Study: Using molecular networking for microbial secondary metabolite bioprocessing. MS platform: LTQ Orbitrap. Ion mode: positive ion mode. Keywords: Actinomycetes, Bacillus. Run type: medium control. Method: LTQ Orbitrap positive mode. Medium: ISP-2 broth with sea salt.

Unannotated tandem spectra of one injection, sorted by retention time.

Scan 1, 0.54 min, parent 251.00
strong (>30%): 174.9921 98.9842
medium (5-30%): 204.2367

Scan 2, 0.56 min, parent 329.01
strong (>30%): 252.9970 251.0001 174.9921
medium (5-30%): 176.9891 98.9843 273.8182 252.0036 204.2349

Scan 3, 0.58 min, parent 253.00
strong (>30%): 98.9843 174.9921 176.9891
medium (5-30%): 204.2375 204.1524

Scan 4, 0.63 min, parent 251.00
strong (>30%): 174.9923 98.9843
medium (5-30%): 204.2393

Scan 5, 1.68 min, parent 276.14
strong (>30%): 258.1332
medium (5-30%): 230.1384 248.1489 273.8181 204.2368 132.1019

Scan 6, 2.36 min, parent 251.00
strong (>30%): 174.9921 98.9843
medium (5-30%): 204.2331

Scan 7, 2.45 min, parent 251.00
strong (>30%): 174.9921 98.9843
medium (5-30%): 204.2330

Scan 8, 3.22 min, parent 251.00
strong (>30%): 174.9922 98.9843
medium (5-30%): 204.2363

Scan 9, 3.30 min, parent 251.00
strong (>30%): 174.9922 98.9843
medium (5-30%): 204.2352

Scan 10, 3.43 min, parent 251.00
strong (>30%): 174.9922 98.9843
medium (5-30%): 204.2368

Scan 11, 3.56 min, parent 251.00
strong (>30%): 174.9920 98.9842
medium (5-30%): 204.2345

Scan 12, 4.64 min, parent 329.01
strong (>30%): 252.9971 251.0001 174.9922
medium (5-30%): 176.9892 98.9843 273.8183 252.0034 204.2315
